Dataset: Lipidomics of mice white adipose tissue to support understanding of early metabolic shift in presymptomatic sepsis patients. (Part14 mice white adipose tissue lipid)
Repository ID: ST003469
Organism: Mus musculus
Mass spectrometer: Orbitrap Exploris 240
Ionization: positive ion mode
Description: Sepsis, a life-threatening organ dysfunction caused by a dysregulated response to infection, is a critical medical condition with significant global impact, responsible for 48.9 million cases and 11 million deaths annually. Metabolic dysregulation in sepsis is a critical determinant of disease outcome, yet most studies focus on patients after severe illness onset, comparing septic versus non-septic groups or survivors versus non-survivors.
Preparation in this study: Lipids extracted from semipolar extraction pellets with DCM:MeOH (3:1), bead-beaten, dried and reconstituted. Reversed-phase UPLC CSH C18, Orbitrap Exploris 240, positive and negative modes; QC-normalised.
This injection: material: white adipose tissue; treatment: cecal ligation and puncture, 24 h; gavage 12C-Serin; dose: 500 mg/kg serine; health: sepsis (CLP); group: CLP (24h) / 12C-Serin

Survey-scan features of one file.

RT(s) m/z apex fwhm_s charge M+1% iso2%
251 336.260 5.5e5 4 - - -
251 623.235 4.6e5 3 - - -
251 610.239 4.4e5 3 - - -
251 611.238 3.9e5 3 - - -
251 536.165 3.9e5 5 - - -
251 601.180 3.6e5 4 - - -
251 579.196 3.3e5 5 - - -
252 823.148 1.4e6 4 1 81 50
252 798.563 2.8e5 8 - - -
252 822.147 1.5e6 4 - - -
252 759.569 3.8e5 3 - - -
253 642.211 2.3e6 5 1 59 42
255 223.064 3.8e5 14 - - -
256 852.229 7.7e5 6 - - -
256 853.230 6.7e5 6 1 80 48
257 730.245 1.9e6 5 1 65 47
257 685.187 1.4e6 4 1 63 54
257 758.276 1.1e6 5 1 68 54
257 723.143 6.9e5 4 1 57 50
257 505.087 5.6e5 5 1 52 36
257 707.169 5.6e5 4 1 59 44
257 521.118 3.2e5 5 1 36 36
257 670.178 3.1e5 5 - - -
259 538.181 6.6e5 5 1 56 35
260 598.148 3.4e5 5 1 60 43
261 809.223 3.1e5 9 1 69 33
262 818.241 7.3e5 8 - - -
263 670.468 1.1e6 5 1 50 9
263 822.147 2.2e6 5 1 74 57
263 726.530 1.6e6 5 1 50 12
263 820.241 3.9e5 7 1 61 -
263 698.499 3.8e5 4 1 50 -
263 850.180 3.8e5 5 - - -
263 851.178 3.4e5 5 1 76 47
264 503.887 1.4e6 5 2 61 -
264 714.250 9.3e5 4 1 62 35
264 819.242 4.5e5 7 - - -
264 1006.768 3.6e5 5 1 71 38
265 783.110 1.7e6 6 1 68 56
265 804.227 1.3e6 7 - - -
265 727.143 1.2e6 7 1 69 51
265 805.228 1.2e6 7 1 65 40
265 808.223 4.9e5 9 - - -
265 429.089 4.8e5 8 1 43 -
265 788.195 3.2e5 6 1 61 -
265 852.230 6.9e5 5 - - -
265 853.230 6.4e5 6 1 69 41
266 496.472 4.7e5 5 1 39 -
266 707.170 3.6e5 9 1 73 62
267 667.177 2.4e6 7 1 67 46
267 780.191 1.7e6 5 1 67 56
267 758.276 9.7e5 5 1 62 54
267 731.246 7.5e5 10 - - -
267 836.254 5.5e5 9 1 77 55
267 745.153 4.0e5 7 1 72 51
267 733.244 2.9e5 10 - - -
268 535.170 6.3e5 5 1 55 36
269 445.120 4.1e6 5 1 38 23
269 422.399 1.5e6 5 1 29 -
269 355.070 1.1e6 5 - - -
269 972.164 1.0e6 10 1 96 96
269 239.095 7.9e5 4 - - -
269 221.084 7.4e5 5 - - -
269 580.228 1.5e6 5 1 55 37
269 573.126 3.9e5 5 1 42 43
269 1028.227 3.1e5 5 1 102 108
271 431.068 3.2e5 6 1 40 33
271 424.333 2.9e6 5 1 32 9
271 423.326 1.2e6 5 - - -
271 446.315 3.1e5 5 1 29 -
271 205.122 2.8e5 5 - - -
272 801.552 1.7e6 4 1 51 15
272 822.481 1.3e6 4 1 54 21
272 829.584 7.2e5 4 1 53 -
273 714.248 3.9e5 5 1 69 43
273 823.604 7.1e5 5 1 43 -
273 412.306 2.8e5 5 2 63 -
274 751.620 2.8e6 5 1 48 15
274 376.313 2.6e6 5 2 55 -
274 836.199 5.7e5 5 1 71 42
274 633.092 4.4e5 5 - - -
274 634.093 3.3e5 5 - - -
275 202.078 2.3e6 6 - - -
275 299.062 1.8e6 5 1 19 14
275 297.082 1.0e6 6 1 26 17
275 654.210 9.9e5 5 1 65 34
275 203.086 5.2e5 5 - - -
275 626.180 4.9e5 5 1 56 -
275 373.081 2.8e5 4 - - -
275 635.091 2.8e5 5 - - -
275 281.052 3.1e5 5 - - -
275 356.071 3.1e5 5 - - -
276 554.442 3.7e6 5 1 35 8
277 779.214 3.1e5 7 - - -
278 658.439 3.3e5 3 - - -
278 490.232 5.0e5 5 1 39 24
278 806.242 3.0e5 6 1 60 59
279 743.174 5.2e5 6 1 70 52
284 580.228 1.0e6 3 1 55 -
284 535.170 1.2e6 2 - - -
284 573.126 7.1e5 3 - - -
286 809.262 3.3e6 6 - - -
286 803.244 3.9e6 6 - - -
286 779.325 3.2e6 6 - - -
286 389.112 3.0e6 6 - - -
286 227.022 2.0e6 7 - - -
287 790.248 3.9e6 7 1 70 -
287 223.063 3.3e6 5 - - -
287 817.260 3.2e6 5 - - -
287 268.978 2.4e6 6 - - -
287 308.026 2.0e6 5 - - -
287 227.451 2.0e6 6 - - -
288 225.043 3.9e6 4 - - -
288 429.089 3.5e6 5 - - -
288 503.107 3.5e6 5 - - -
288 519.138 3.2e6 5 - - -
288 761.210 2.3e6 6 - - -
288 285.009 2.0e6 5 - - -
288 520.139 1.8e6 6 - - -
288 281.051 1.3e6 7 - - -
288 297.082 1.9e6 7 - - -
288 227.449 1.4e6 9 - - -
289 357.067 1.2e6 2 - - -
290 705.212 9.0e5 13 - - -
290 712.514 9.3e5 3 - - -
292 706.210 3.9e5 12 - - -
292 751.619 2.1e6 5 1 49 -
292 376.313 1.7e6 5 2 49 -
292 912.197 8.1e5 5 1 86 79
292 288.922 3.2e5 76 - - -
293 573.126 8.3e5 5 1 42 39
293 300.145 4.4e5 76 - - -
293 557.152 3.5e5 5 - - -
293 580.227 3.2e5 4 - - -
294 630.194 5.6e5 38 - - -
294 614.162 4.4e5 8 - - -
294 629.196 6.4e5 49 - - -
295 800.580 6.3e5 6 1 56 -
297 790.211 3.6e6 5 1 81 63
297 745.154 2.7e6 5 1 65 63
297 783.110 1.6e6 5 1 60 55
297 645.476 1.2e6 7 2 91 -
297 804.226 7.8e5 5 1 78 51
297 818.240 6.7e5 5 1 68 -
297 430.653 5.2e5 5 3 93 -
297 730.245 3.7e5 8 1 53 39
299 836.199 3.2e6 5 1 78 74
299 801.161 4.0e5 5 1 82 53
301 596.223 4.5e5 27 - - -
301 503.108 1.2e6 5 1 45 29
301 754.539 4.9e5 8 1 44 -
302 519.139 2.3e6 5 1 49 36
303 802.595 4.6e5 7 1 56 -
303 624.255 4.0e5 4 1 57 39
304 656.190 3.0e5 5 1 63 51
305 818.243 6.6e5 5 1 75 59
305 804.554 3.5e5 8 1 51 -
306 912.197 4.8e5 6 1 89 79
307 566.213 7.9e5 5 1 53 34
307 822.146 6.3e5 6 1 77 66
308 972.164 7.1e5 9 1 88 78
308 864.231 3.5e5 13 1 74 -
309 429.373 5.6e5 5 1 43 9
309 700.253 3.0e5 5 1 66 46
310 595.137 7.8e5 5 1 53 40
311 535.170 1.3e6 6 1 49 34
312 552.197 7.2e5 6 1 48 24
313 926.249 1.0e6 6 1 87 83
315 800.580 4.7e5 7 1 44 -
317 645.476 3.4e5 7 2 89 -
317 707.112 2.8e5 5 - - -
317 669.155 2.0e6 5 1 64 48
317 714.215 3.9e5 5 1 53 46
317 1028.224 3.1e5 8 1 67 -
319 780.554 2.9e6 6 1 45 12
319 1026.227 3.2e5 7 - - -
319 1036.255 2.9e5 7 1 72 76
320 783.110 3.3e6 5 1 72 67
320 767.135 2.7e6 5 1 75 61
320 818.241 1.7e6 5 1 75 68
320 745.154 9.7e5 5 1 56 57
320 674.166 3.3e5 6 1 60 -
320 1007.301 3.2e5 7 1 83 66
321 462.147 1.5e6 6 1 40 28
321 788.196 8.1e5 4 1 58 -
321 730.246 3.3e5 14 1 58 -
322 612.200 1.6e6 8 1 57 42
322 701.559 1.1e6 7 1 44 -
325 804.553 2.9e5 10 - - -
326 554.175 4.8e5 57 - - -
326 426.431 4.2e5 6 - - -
326 729.303 3.9e5 5 - - -
326 202.078 3.2e6 6 1 9 -
326 691.172 1.3e6 5 1 63 49
326 726.305 1.2e6 5 1 66 36
326 926.250 6.4e5 7 1 90 96
326 697.254 5.8e5 6 - - -
326 854.569 5.5e5 7 1 48 -
326 933.126 3.3e5 5 - - -
327 355.070 2.2e6 5 1 32 17
